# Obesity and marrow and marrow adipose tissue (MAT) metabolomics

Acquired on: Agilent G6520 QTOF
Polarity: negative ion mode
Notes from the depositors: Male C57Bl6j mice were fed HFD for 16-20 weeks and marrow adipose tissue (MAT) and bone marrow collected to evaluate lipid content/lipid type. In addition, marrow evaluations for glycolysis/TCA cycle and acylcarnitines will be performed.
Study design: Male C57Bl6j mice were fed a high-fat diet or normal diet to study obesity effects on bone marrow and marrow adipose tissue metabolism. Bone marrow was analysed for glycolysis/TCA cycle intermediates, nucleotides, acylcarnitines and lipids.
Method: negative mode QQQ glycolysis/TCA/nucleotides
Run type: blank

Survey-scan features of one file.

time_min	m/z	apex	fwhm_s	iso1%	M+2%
31.17	136.935	8.0e2	12	-	-
31.17	280.987	7.4e2	7	-	-
31.17	621.318	6.8e2	9	-	-
31.17	490.275	6.4e2	29	-	-
31.17	304.062	6.2e2	33	-	-
31.17	164.837	5.7e2	69	-	-
31.17	499.274	5.5e2	25	-	-
31.18	501.267	1.2e3	29	-	-
31.18	276.049	7.3e2	18	-	-
31.18	471.261	5.9e2	17	-	-
31.20	290.908	1.1e3	53	-	-
31.20	462.265	6.7e2	19	-	-
31.20	671.331	5.7e2	6	-	-
31.22	230.986	9.2e2	40	-	-
31.22	208.070	6.9e2	12	-	-
31.25	419.213	6.8e2	69	-	-
31.27	294.889	7.1e2	15	-	-
31.28	337.899	9.1e2	53	-	-
31.30	257.928	1.2e3	37	-	-
31.30	330.976	1.1e3	45	-	-
31.30	249.115	8.5e2	5	-	-
31.30	531.297	7.3e2	6	-	-
31.30	136.936	5.7e2	10	-	-
31.32	313.909	7.9e2	27	-	-
31.32	193.052	7.2e2	8	-	-
31.32	352.860	5.9e2	47	-	-
31.32	230.915	5.7e2	8	-	-
31.33	444.245	7.7e2	6	-	-
31.33	530.307	5.4e2	16	-	-
31.35	513.296	8.1e2	50	-	-
31.37	208.074	7.9e2	7	-	-
31.37	331.100	7.1e2	7	-	-
31.37	288.073	6.3e2	16	-	-
31.37	171.103	5.9e2	7	-	-
31.38	119.021	9.1e2	6	-	-
31.38	253.014	8.2e2	12	-	-
31.38	444.974	6.3e2	25	-	-
31.40	309.102	6.5e2	28	-	-
31.42	472.246	6.8e2	18	-	-
31.45	356.996	7.8e2	41	-	-
31.45	442.870	6.1e2	80	-	-
31.45	531.291	6.0e2	21	-	-
31.45	276.052	5.9e2	18	-	-
31.47	316.063	7.4e2	27	-	-
31.47	177.040	6.4e2	20	-	-
31.47	403.002	6.4e2	9	-	-
31.48	241.220	6.7e2	7	-	-
31.48	209.068	6.4e2	8	-	-
31.50	249.976	1.3e3	15	-	-
31.50	212.933	8.8e2	40	-	-
31.50	329.095	7.7e2	11	-	-
31.50	253.024	7.6e2	8	-	-
31.50	462.269	7.0e2	31	-	-
31.50	293.180	5.7e2	41	-	-
31.52	288.068	6.4e2	54	-	-
31.53	515.286	9.5e2	51	-	-
31.53	230.989	9.4e2	12	-	-
31.53	119.026	8.4e2	8	-	-
31.53	270.904	7.9e2	24	-	-
31.53	171.138	7.1e2	46	-	-
31.53	276.933	5.8e2	34	-	-
31.53	530.304	5.6e2	16	-	-
31.55	211.932	1.0e3	50	-	-
31.55	488.282	1.0e3	56	-	-
31.55	294.894	7.1e2	20	-	-
31.55	297.030	5.7e2	34	-	-
31.57	341.034	6.4e2	39	-	-
31.57	269.252	6.1e2	15	-	-
31.58	529.291	8.6e2	43	-	-
31.58	275.109	7.7e2	4	-	-
31.58	444.238	7.5e2	15	-	-
31.58	727.361	5.7e2	70	-	-
31.60	329.092	6.4e2	7	-	-
31.60	502.266	5.5e2	6	-	-
31.62	330.982	1.1e3	13	-	-
31.62	250.981	7.7e2	37	-	-
31.63	249.116	9.4e2	31	-	-
31.63	444.978	6.1e2	25	-	-
31.67	402.998	7.5e2	18	-	-
31.67	199.807	6.5e2	14	-	-
31.67	473.268	6.0e2	25	-	-
31.68	586.350	5.7e2	27	-	-
31.70	281.250	1.1e3	103	-	-
31.70	517.288	5.9e2	14	-	-
31.70	332.921	5.7e2	18	-	-
31.72	280.986	6.1e2	33	-	-
31.73	241.218	6.9e2	13	-	-
31.73	388.130	5.9e2	7	-	-
31.73	250.035	5.9e2	13	-	-
31.75	316.068	5.8e2	7	-	-
31.77	212.929	8.2e2	17	-	-
31.77	293.895	7.0e2	7	-	-
31.77	442.864	6.3e2	9	-	-
31.78	269.248	6.4e2	53	-	-
31.80	365.896	7.5e2	5	-	-
31.81	332.917	7.8e2	7	-	-
31.81	346.879	6.9e2	19	-	-
31.83	326.023	7.8e2	71	-	-
31.83	177.043	7.2e2	22	-	-
31.85	193.055	7.9e2	17	-	-
